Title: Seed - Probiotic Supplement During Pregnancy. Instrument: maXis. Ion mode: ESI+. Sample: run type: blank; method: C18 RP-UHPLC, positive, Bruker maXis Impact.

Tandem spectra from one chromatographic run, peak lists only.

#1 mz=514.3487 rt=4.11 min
136.108 54
154.122 879
155.125 106
171.148 999
172.149 73
291.205 56
292.195 57
305.232 54
309.214 115
310.216 57
323.234 56
324.214 67
327.229 179
341.241 163

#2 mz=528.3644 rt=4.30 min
137.094 32
154.122 776
155.125 86
170.117 38
171.148 999
172.151 102
185.162 21
305.222 89
306.205 52
323.232 207
324.233 43
341.243 205
342.251 34

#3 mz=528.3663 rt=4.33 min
109.100 65
125.096 64
135.081 47
154.122 907
155.124 70
168.135 70
170.115 130
171.148 999
172.134 224
185.163 54
288.208 47
305.227 72
323.234 168
327.229 89
341.241 251

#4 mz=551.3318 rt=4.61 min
210.107 63
337.102 101
338.113 50
364.208 315
365.204 63
549.481 38
551.328 999

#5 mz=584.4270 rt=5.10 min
154.122 982
168.138 528
171.148 999
172.150 183
185.164 664
186.167 82
196.168 144
210.183 612
211.186 74
213.197 157
227.212 253
319.239 129
337.249 243
338.252 74
351.261 95
355.253 182
356.269 79
362.270 74
365.279 82
379.291 228
380.283 136
397.303 253

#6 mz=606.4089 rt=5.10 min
365.137 43
377.238 139
391.250 66
405.284 61
406.266 52
419.295 79
606.410 999

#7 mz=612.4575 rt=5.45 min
168.138 83
185.166 98
194.153 79
195.188 101
196.168 999
197.172 177
210.187 238
211.186 84
213.195 857
214.201 115
347.262 70
365.279 175
366.267 108
379.297 62
383.288 215
389.316 72
390.307 63
397.308 122
407.335 76
408.317 54
425.337 203
610.348 59

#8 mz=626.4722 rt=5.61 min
181.171 21
182.152 54
196.168 82
199.181 74
210.184 24
213.196 58
353.959 22
374.968 23
380.279 25
393.307 46
397.302 29
414.981 27
425.337 44
475.986 25
477.996 32
540.012 39
541.006 129
542.018 34
559.025 38
623.033 999
623.419 22
624.035 353

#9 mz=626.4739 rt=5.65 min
196.168 114
197.173 28
210.184 70
213.197 131
224.199 28
227.211 67
241.228 27
331.953 34
383.290 32
394.974 24
413.977 24
439.348 46
456.997 24
477.018 38
477.996 26
478.991 44
540.004 33
541.010 109
559.022 31
560.020 23
623.032 999
624.036 281

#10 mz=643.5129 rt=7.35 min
362.241 157
363.241 49
457.375 79
643.512 999

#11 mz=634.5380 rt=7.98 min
304.260 367
305.264 74
350.255 26
353.265 999
354.268 224
355.273 24

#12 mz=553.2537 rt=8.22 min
420.198 55
550.627 395
551.639 181
553.257 999

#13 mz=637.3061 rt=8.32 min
83.051 35
147.117 103
239.045 42
283.268 43
295.108 52
311.297 28
336.986 30
337.024 352
338.029 32
339.035 26
393.088 343
469.120 63
525.181 324
526.184 73
581.242 999
582.247 264
583.243 44
637.307 167

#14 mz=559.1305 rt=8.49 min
90.975 40
559.133 999

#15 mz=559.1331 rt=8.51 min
184.890 46
559.131 999

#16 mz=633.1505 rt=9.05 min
80.946 33
633.148 999

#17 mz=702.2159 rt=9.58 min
223.060 280
281.048 221
285.009 325
297.081 226
299.063 446
300.059 155
341.018 265
355.068 999
356.063 202
357.058 213
359.031 566
360.031 129
371.111 306
372.099 168
644.007 143

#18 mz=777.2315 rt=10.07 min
149.047 224
190.903 220
221.085 172
223.063 215
281.050 301
299.060 440
355.069 999
356.069 172
359.025 213
371.106 231
445.119 195

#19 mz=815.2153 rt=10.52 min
73.047 96
147.064 167
149.045 128
221.084 282
225.042 184
239.095 233
240.097 81
266.999 149
281.050 351
282.050 87
285.009 178
299.062 481
300.063 98
301.059 100
326.967 60
341.020 102
355.068 999
356.071 323
357.067 291
359.030 188
415.037 238
429.083 68

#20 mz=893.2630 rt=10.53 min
149.044 81
221.083 113
223.063 148
225.041 91
239.096 80
281.051 123
285.008 112
299.062 319
300.062 67
341.017 127
355.069 999
356.070 369
357.067 248
359.027 276
360.028 87
371.101 329
372.101 135
373.091 74
415.040 68
429.088 240
430.087 94
445.118 130

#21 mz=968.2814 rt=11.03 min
147.066 69
149.043 106
221.084 84
223.063 190
225.040 129
266.996 80
281.049 165
285.009 191
299.062 281
341.017 160
355.069 999
356.069 452
357.068 196
359.027 385
360.029 135
371.102 360
372.101 166
415.037 70
429.089 662
430.090 257
431.089 197
445.125 116

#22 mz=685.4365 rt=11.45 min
685.437 999
